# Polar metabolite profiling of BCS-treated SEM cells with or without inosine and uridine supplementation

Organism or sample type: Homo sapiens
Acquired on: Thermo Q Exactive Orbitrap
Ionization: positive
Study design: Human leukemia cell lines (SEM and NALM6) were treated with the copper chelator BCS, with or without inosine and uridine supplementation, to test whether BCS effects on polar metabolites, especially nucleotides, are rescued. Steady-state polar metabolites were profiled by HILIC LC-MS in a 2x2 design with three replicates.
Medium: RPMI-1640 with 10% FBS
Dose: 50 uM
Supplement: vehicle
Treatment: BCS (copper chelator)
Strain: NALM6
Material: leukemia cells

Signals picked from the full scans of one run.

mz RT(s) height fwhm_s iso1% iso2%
409.059 710 4.8e4 9 - -
181.122 710 4.1e4 8 - -
709.933 711 7.7e5 66 - -
344.048 711 6.7e5 13 - -
159.040 711 2.8e5 11 - -
633.160 711 2.8e5 9 30 -
399.092 711 1.5e5 13 - -
828.757 711 9.9e4 45 - -
611.177 711 9.6e4 8 - -
245.077 711 9.4e4 15 - -
353.003 711 7.7e4 21 - -
824.096 711 5.6e4 14 - -
240.142 711 5.2e4 28 - -
380.336 711 4.3e4 12 - -
831.586 711 4.2e4 12 - -
285.155 712 4.1e5 87 - -
288.082 712 2.4e5 12 - -
483.991 712 2.1e5 20 - -
369.249 712 1.9e5 38 - -
993.706 712 1.7e5 26 - -
993.506 712 1.6e5 24 - -
364.146 712 1.4e5 14 - -
88.039 712 1.1e5 13 - -
706.655 712 8.8e4 18 - -
828.924 712 7.2e4 13 - -
448.024 712 7.2e4 13 - -
270.072 712 6.3e4 11 - -
149.064 712 5.9e4 27 - -
271.226 712 5.5e4 82 - -
228.232 712 5.3e4 39 - -
131.045 712 5.1e4 5 - -
427.026 712 5.0e4 12 - -
289.066 713 1.9e5 12 - -
383.217 713 5.4e4 34 - -
340.348 713 4.8e4 58 - -
411.077 713 4.8e4 11 - -
828.423 714 3.0e5 32 - -
827.754 714 1.8e5 27 - -
371.315 714 5.9e4 82 - -
282.279 714 4.7e4 12 - -
537.192 714 4.2e4 9 - -
827.922 715 2.9e5 31 132 -
705.938 715 1.7e5 29 - -
823.427 715 1.0e5 22 - -
823.594 715 8.1e4 34 - -
429.288 715 6.8e4 56 - -
988.113 715 5.6e4 16 - -
218.988 715 5.5e4 13 - -
256.227 715 4.9e4 124 - -
752.514 715 4.6e4 15 - -
402.087 717 8.3e5 16 13 -
302.243 717 1.6e5 208 - -
304.023 717 1.5e5 21 - -
994.108 717 9.6e4 21 - -
181.991 717 7.2e4 27 - -
320.001 717 5.1e4 15 - -
147.055 717 4.2e4 11 - -
261.131 717 4.1e4 15 - -
176.139 718 4.0e5 25 - -
345.050 718 1.7e5 21 - -
706.511 718 1.3e5 78 - -
206.055 718 9.4e4 26 - -
485.053 718 8.2e4 14 - -
251.047 718 4.5e4 15 - -
407.042 719 5.6e5 17 17 -
243.965 719 4.8e5 22 - -
480.098 719 1.6e5 19 - -
286.248 719 1.3e5 81 - -
396.394 719 1.2e5 157 - -
423.017 719 8.3e4 13 - -
483.973 719 6.6e4 21 - -
570.457 719 6.3e4 189 - -
435.076 719 5.5e4 28 - -
240.152 719 4.9e4 26 - -
144.138 719 4.7e4 9 - -
418.961 719 4.7e4 17 - -
424.101 720 8.2e5 12 15 -
651.191 720 1.1e5 15 - -
367.050 720 7.4e4 27 - -
298.187 720 6.7e4 22 - -
254.084 720 5.5e4 78 - -
429.025 720 4.3e4 15 - -
239.066 720 4.2e4 19 - -
350.071 720 4.0e4 14 - -
828.089 721 4.2e5 29 - -
284.991 721 1.1e5 20 - -
823.762 721 8.4e4 20 - -
259.939 721 7.0e4 22 - -
681.482 721 5.3e4 13 - -
425.287 721 5.2e4 11 - -
464.940 723 9.6e4 21 - -
365.082 723 4.3e4 12 - -
118.090 723 4.2e4 16 - -
343.027 724 7.1e4 25 - -
262.888 724 6.6e4 70 - -
227.212 724 4.9e4 127 - -
242.211 724 4.5e4 27 - -
182.081 724 4.3e4 28 - -
426.368 724 4.3e4 11 - -
334.076 725 1.3e5 14 - -
